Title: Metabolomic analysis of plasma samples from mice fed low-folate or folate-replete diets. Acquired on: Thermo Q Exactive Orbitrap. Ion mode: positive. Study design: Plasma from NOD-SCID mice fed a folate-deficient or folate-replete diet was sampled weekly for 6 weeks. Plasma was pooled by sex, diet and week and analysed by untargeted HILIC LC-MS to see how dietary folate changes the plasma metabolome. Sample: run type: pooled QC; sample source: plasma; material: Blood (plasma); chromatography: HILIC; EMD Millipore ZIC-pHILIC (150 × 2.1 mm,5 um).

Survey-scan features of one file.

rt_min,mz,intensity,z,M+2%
4.43,73.065,2.6e6,-,-
4.43,117.091,1.6e6,-,-
4.49,124.087,2.8e6,-,-
4.49,84.044,1.6e6,1,-
4.55,130.086,5.7e6,1,-
4.57,125.071,2.9e6,-,-
4.59,124.087,2.6e6,-,-
4.59,159.065,1.4e6,1,-
4.61,130.050,1.3e7,1,-
4.63,130.086,6.2e6,-,-
4.63,84.044,2.1e6,-,-
4.63,146.980,1.6e6,-,-
4.65,176.092,7.2e7,1,-
4.65,258.170,1.1e7,1,1
4.65,220.118,7.4e6,-,-
4.65,89.060,3.0e6,-,-
4.65,117.091,1.6e6,-,-
4.67,114.066,5.4e7,1,-
4.67,135.102,2.2e7,-,-
4.69,73.065,2.6e6,-,-
4.69,166.072,1.9e6,1,-
4.69,146.980,1.8e6,-,-
4.71,117.085,2.9e7,1,1
4.71,218.139,1.5e7,1,1
4.73,124.087,2.7e6,-,-
4.73,129.105,1.3e6,-,-
4.81,226.082,2.7e6,1,-
4.81,162.076,2.5e6,1,-
4.81,73.065,2.0e6,-,-
4.89,117.091,1.7e6,-,-
4.91,158.118,7.5e6,1,-
4.91,89.060,2.8e6,1,-
4.95,128.101,2.6e6,-,-
4.95,103.054,1.4e6,-,-
4.99,124.087,2.7e6,-,-
5.03,229.155,1.7e6,1,-
5.03,103.054,1.7e6,1,-
5.03,149.060,1.5e6,1,9
5.05,166.086,9.0e7,1,-
5.05,120.081,8.7e7,1,-
5.05,212.095,7.6e7,1,1
5.05,176.114,4.6e7,-,-
5.05,129.105,4.6e7,-,-
5.05,175.110,3.6e6,-,-
5.05,128.101,3.1e6,-,-
5.05,118.065,1.9e6,1,7
5.05,111.081,1.5e6,-,-
5.05,131.049,1.3e6,-,-
5.09,828.083,6.4e6,1,-
5.09,413.137,1.9e6,1,-
5.11,214.091,3.5e6,-,-
5.11,114.091,1.7e6,-,-
5.13,828.751,2.7e6,1,-
5.13,833.758,2.4e6,-,-
5.15,828.417,5.3e6,-,-
5.15,121.084,4.9e6,-,-
5.17,114.091,1.8e6,-,-
5.18,120.102,4.2e6,1,-
5.18,125.060,1.3e6,-,-
5.24,112.051,4.2e6,-,-
5.24,142.086,2.4e6,-,-
5.24,835.410,1.3e6,-,-
5.26,827.748,5.2e6,-,-
5.26,834.092,1.8e6,-,-
5.32,833.424,1.8e6,-,-
5.36,112.051,7.0e6,1,9
5.36,171.113,3.1e6,-,-
5.36,125.071,2.9e6,-,-
5.36,146.980,2.0e6,1,-
5.38,144.982,4.8e6,-,-
5.40,124.087,2.8e6,-,-
5.40,73.065,2.3e6,-,-
5.48,86.096,5.8e6,1,-
5.52,132.102,2.3e7,-,-
5.52,144.102,1.7e7,-,-
5.54,92.110,2.0e6,-,-
5.54,262.165,1.3e6,-,-
5.58,247.166,2.1e6,1,-
5.60,133.106,3.0e6,-,-
5.64,144.102,2.0e7,1,-
5.66,86.096,2.7e7,-,-
5.66,124.087,2.5e6,-,-
5.70,209.092,1.6e6,1,-
5.72,132.102,6.9e7,1,1
5.74,86.096,3.1e7,1,-
5.76,92.110,5.9e6,-,-
5.77,76.076,1.3e7,-,-
5.77,89.060,2.9e6,1,-
5.79,76.076,1.6e7,-,-
5.81,125.071,2.4e6,-,-
5.85,835.410,1.2e6,3,-
5.87,76.076,2.1e7,1,-
5.87,151.144,1.3e6,-,-
5.89,133.106,2.6e6,-,-
5.91,202.119,2.5e6,1,-
5.91,146.980,1.8e6,-,-
5.95,118.086,6.2e6,-,-
5.97,204.123,2.5e8,1,1
5.97,85.028,2.1e6,1,-
5.99,125.071,2.4e6,-,-
5.99,145.050,1.3e6,1,-
6.01,124.087,4.6e6,-,-
6.03,162.076,7.6e6,1,-
6.03,271.140,1.3e6,-,-
6.08,124.087,5.1e6,1,-
6.10,92.110,1.0e7,-,-
6.10,118.081,1.4e6,-,-
6.10,834.599,1.4e6,1,-
6.12,132.102,6.7e7,1,-
6.12,139.119,2.1e7,-,-
6.14,86.096,3.8e7,1,-
6.14,135.102,2.6e7,-,-
6.14,89.060,3.3e6,-,-
6.14,118.082,1.9e6,-,-
6.16,150.058,2.2e6,-,-
6.16,114.091,2.0e6,-,-
6.18,307.044,4.1e6,1,-
6.18,787.602,4.0e6,-,-
6.18,812.613,1.3e6,-,-
6.20,118.086,3.7e8,1,-
6.20,137.046,6.6e7,-,-
6.20,119.090,2.1e7,1,-
6.20,291.070,9.6e6,1,2
6.20,269.088,9.2e6,-,-
6.20,235.165,2.0e6,-,-
6.20,559.150,1.9e6,1,-
6.26,198.087,4.1e6,1,-
6.26,118.090,2.0e6,-,-
6.28,92.110,5.6e6,-,-
6.28,473.178,3.1e6,1,-
6.28,141.066,2.9e6,-,-
6.32,248.149,2.8e6,1,-
6.36,109.063,3.4e6,-,-
6.38,156.072,3.0e7,-,-
6.38,138.049,1.4e7,-,-
6.38,139.119,4.5e6,-,-
6.38,759.571,4.4e6,-,-
6.38,124.087,2.6e6,-,-
6.38,102.055,1.6e6,-,-
6.40,188.071,1.8e8,1,1
6.40,150.058,6.6e7,1,5
6.40,133.032,3.2e7,1,6
6.40,104.053,1.0e7,1,5
6.40,146.060,1.0e7,1,-
6.40,227.079,7.7e6,1,-
6.40,164.092,7.3e6,1,-
6.40,141.066,6.8e6,-,-
6.40,159.092,5.3e6,1,-
6.40,760.582,5.1e6,1,-
6.40,144.081,5.1e6,1,-
6.40,123.055,3.7e6,-,-
6.40,151.062,3.3e6,1,7
6.40,130.050,2.2e6,1,-
6.40,409.187,2.2e6,1,-
6.40,170.060,2.0e6,1,-
6.40,117.091,1.9e6,-,-
6.40,811.603,1.7e6,-,-
6.40,158.068,1.5e6,-,-
6.40,155.069,1.4e6,-,-
6.40,808.582,1.2e6,-,-
6.42,205.097,9.2e7,1,-
6.42,118.065,4.4e6,1,-
6.42,132.081,3.4e6,1,-
6.42,138.055,2.1e6,-,-
6.44,73.065,2.6e6,-,-
6.46,89.060,2.9e6,1,-
6.46,243.053,1.5e6,-,-
6.53,124.087,2.5e6,-,-
6.55,138.055,1.0e7,-,-
6.61,112.051,4.2e6,-,-
6.67,125.071,2.4e6,-,-
6.69,144.982,5.0e6,-,-
6.69,90.091,1.5e6,-,-
6.71,244.093,2.9e6,1,-
6.71,189.087,1.6e6,1,-
6.73,112.051,5.4e6,1,-
6.77,133.032,2.4e6,-,-
6.77,125.071,2.2e6,1,-
6.79,124.087,2.6e6,-,-
6.79,146.980,2.2e6,-,-
6.79,90.091,1.9e6,-,-
6.79,305.134,1.9e6,1,-
6.83,118.123,1.1e7,1,-
6.83,171.113,4.3e6,1,-
6.89,139.050,1.2e8,1,-
6.89,121.040,4.0e6,1,-
6.93,95.060,1.3e6,-,-
6.95,148.097,2.7e6,1,-
6.95,267.059,2.5e6,1,-
6.98,104.071,1.8e7,1,-
7.00,157.061,3.5e6,1,-
7.02,125.071,2.0e6,-,-
7.02,870.560,1.2e6,-,-
7.04,130.086,1.2e7,1,-
7.06,124.087,4.3e6,-,-
7.08,72.081,1.5e7,-,-
7.10,77.091,2.8e6,-,-
7.12,146.980,1.8e6,-,-
7.14,295.129,1.5e6,1,-
7.14,178.107,1.3e6,-,-
7.16,135.102,2.3e7,-,-
7.16,124.087,6.4e6,1,-
7.16,257.186,3.5e6,-,-
7.16,240.109,1.9e6,1,-
7.16,927.351,1.4e6,-,-
7.18,118.086,1.0e8,1,1
7.18,119.090,6.1e6,1,-
7.18,261.144,3.4e6,1,-
7.20,170.092,3.1e7,1,-
7.20,77.091,5.0e6,-,-
7.20,733.255,1.7e6,1,14
7.20,870.703,1.3e6,-,-
7.22,124.100,1.0e7,-,-
7.22,616.175,4.7e6,1,9
7.24,927.240,1.6e6,-,-
7.26,72.081,3.0e7,1,-
7.26,872.992,1.3e6,-,-
7.28,135.102,2.2e7,-,-
7.28,119.090,4.6e6,-,-
7.28,927.462,1.4e6,-,-
7.34,873.278,1.4e6,-,-
7.36,284.099,1.2e6,1,-
7.38,152.057,2.3e6,-,-
7.40,89.060,2.9e6,-,-
7.42,75.076,4.5e6,-,-
7.42,73.065,2.5e6,-,-
7.44,135.102,2.2e7,-,-
7.44,116.066,1.5e6,-,-
7.44,327.158,1.3e6,-,-
7.48,116.071,2.9e8,1,-
7.48,117.074,1.7e7,1,-
7.48,121.081,2.5e6,-,-
7.48,731.239,2.0e6,1,-
7.50,122.084,6.0e7,-,-
7.50,70.065,8.0e6,1,-
7.50,75.076,4.9e6,-,-
7.52,158.154,8.1e6,-,-
7.54,160.097,1.3e6,-,-
7.56,136.076,4.3e6,-,-
7.56,165.055,3.2e6,-,-
7.56,873.135,1.6e6,-,-
7.60,158.154,8.9e6,1,-
7.60,124.087,2.2e6,-,-
7.62,189.123,4.2e6,1,-
7.62,969.141,1.3e6,-,-
7.64,119.049,4.1e6,-,-
7.64,968.806,3.7e6,-,-
7.64,970.253,2.5e6,-,-
7.64,970.587,2.2e6,-,-
7.66,970.364,2.7e6,-,-
7.67,968.695,3.8e6,-,-
7.67,968.250,2.6e6,3,-
7.69,182.081,5.9e7,1,-
7.69,136.076,2.8e7,1,-
7.69,119.049,5.4e6,1,-
7.69,970.920,1.5e6,-,-
7.71,165.055,2.3e7,1,-
7.71,123.044,9.5e6,1,-
7.71,145.100,7.3e6,-,-
7.71,147.044,5.8e6,1,-
7.71,124.087,1.8e6,-,-
7.71,156.074,1.6e6,-,-
7.71,969.029,1.6e6,-,-
7.73,174.085,6.6e6,-,-
7.73,970.475,3.2e6,-,-
7.73,130.068,3.0e6,-,-
7.73,127.076,1.6e6,-,-
7.75,192.108,1.9e7,-,-
7.75,968.472,5.4e6,-,-
7.75,968.361,4.4e6,-,-
7.75,191.105,1.2e6,-,-
7.77,229.155,2.9e6,1,-
7.77,146.081,1.5e6,-,-
7.81,144.982,3.6e6,-,-
7.83,968.917,2.7e6,-,-
7.83,970.698,2.3e6,-,-
7.87,873.527,2.1e6,-,-
7.87,273.108,1.3e6,-,-
7.89,162.104,1.9e6,-,-
7.89,873.425,1.8e6,-,-
7.91,135.102,2.2e7,-,-
7.91,146.118,4.9e6,-,-
7.91,970.809,2.0e6,-,-
7.91,873.327,1.9e6,2,-
7.91,968.138,1.5e6,-,-
7.91,970.142,1.4e6,-,-
7.91,162.057,1.2e6,-,-
7.95,162.112,3.9e8,1,1
7.95,163.110,1.4e6,-,-
7.97,160.133,3.1e7,1,-
7.97,873.227,1.3e6,2,-
7.99,162.118,2.1e6,-,-
8.01,146.118,7.3e6,1,-
8.03,279.101,2.7e6,1,-
8.03,250.051,2.2e6,-,-
8.03,873.628,1.6e6,-,-
8.07,175.108,7.0e6,-,-
8.11,144.982,3.4e6,-,-
8.17,203.139,3.6e6,1,-
8.17,197.090,1.4e6,-,-
8.19,106.086,1.9e7,-,-
8.21,104.071,1.9e6,-,-
8.25,106.086,4.8e7,-,-
8.27,166.053,1.1e7,1,5
8.27,188.035,2.3e6,-,-
8.29,149.027,1.8e6,-,-
8.29,743.692,1.4e6,-,-
8.36,247.129,3.1e6,1,-
8.38,88.076,1.0e7,1,-
8.38,234.077,9.6e6,1,-
8.40,106.086,1.4e8,1,-
8.40,107.090,6.3e6,1,-
8.42,184.064,1.4e6,-,-
8.42,205.068,1.4e6,-,-
8.48,259.092,2.0e6,-,-
8.54,203.053,8.4e6,1,-
8.54,241.129,4.1e6,1,-
8.56,124.087,1.8e6,-,-
8.58,200.103,6.9e6,1,-
8.58,174.087,1.9e6,1,-
8.72,302.071,1.6e7,1,3
8.73,386.146,8.3e6,1,-
8.73,301.074,3.9e6,-,-
8.73,385.149,2.1e6,-,-
8.75,198.097,7.9e6,1,-
8.75,282.118,3.5e6,-,-
8.75,180.087,3.3e6,-,-
8.75,252.108,3.1e6,1,-
8.75,145.050,1.3e6,-,-
8.75,85.028,1.3e6,-,-
8.77,212.095,1.5e8,1,4
8.77,191.103,1.4e6,-,-
8.79,203.053,4.4e7,1,-
8.79,307.026,6.4e6,-,-
8.79,244.079,3.4e6,-,-
8.79,286.139,1.6e6,-,-
8.79,306.030,1.5e6,-,-
8.81,120.066,5.1e7,1,-
8.81,102.055,1.3e7,1,-
8.81,74.060,8.0e6,-,-
8.81,125.076,6.0e6,-,-
8.81,407.075,2.2e6,1,-
8.81,250.051,1.8e6,-,-
8.81,107.065,1.6e6,-,-
8.81,392.104,1.5e6,1,-
8.81,488.178,1.4e6,-,-
8.85,104.107,1.8e6,-,-
8.85,750.198,1.5e6,-,-
8.87,132.066,1.8e6,-,-
8.87,78.067,1.3e6,-,-
8.89,156.077,1.7e8,1,-
8.89,114.066,2.7e6,-,-
8.91,165.088,6.8e7,-,-
8.91,110.071,2.6e7,1,-
8.91,178.059,3.2e6,-,-
8.91,164.085,3.0e6,-,-
8.91,184.073,2.1e6,-,-
8.91,157.074,2.1e6,-,-
8.91,164.091,1.4e6,-,-
8.93,90.055,1.7e7,-,-
8.93,118.079,1.7e7,-,-
8.93,336.087,3.1e6,-,-
8.93,132.038,2.4e6,-,-
8.93,296.066,2.3e6,-,-
8.93,156.083,1.3e6,-,-
8.93,708.323,1.3e6,-,-
8.93,744.535,1.2e6,-,-
8.95,258.110,3.4e8,1,1
8.95,280.092,1.4e7,1,-
8.95,446.159,2.6e6,-,-
8.95,125.000,1.6e6,-,-
8.95,759.208,1.4e6,-,-
8.95,873.277,1.4e6,-,-
8.97,132.077,9.6e8,1,-
8.97,133.080,4.4e7,1,-
8.97,114.066,3.9e6,-,-
8.97,343.164,2.8e6,-,-
8.97,263.146,2.4e6,-,-
8.97,104.107,2.4e6,-,-
8.97,362.083,2.3e6,-,-
8.97,875.234,2.0e6,-,-
8.97,389.179,1.6e6,-,-
8.97,681.903,1.3e6,-,-
8.98,133.074,1.0e7,1,-
8.98,750.344,1.3e6,-,-
8.98,788.013,1.2e6,-,-
9.00,90.055,3.4e7,1,-
9.00,132.081,4.8e6,-,-
9.00,132.036,3.7e6,-,-
9.00,132.116,2.3e6,-,-
9.00,258.121,1.8e6,-,-
9.00,259.107,1.3e6,-,-
9.00,744.584,1.3e6,-,-
9.00,95.060,1.2e6,-,-
9.02,135.102,2.1e7,-,-
9.02,441.162,5.1e6,1,-
9.02,318.129,1.4e6,-,-
9.04,132.067,2.5e7,1,-
9.04,132.083,4.2e6,-,-
9.04,94.062,2.5e6,-,-
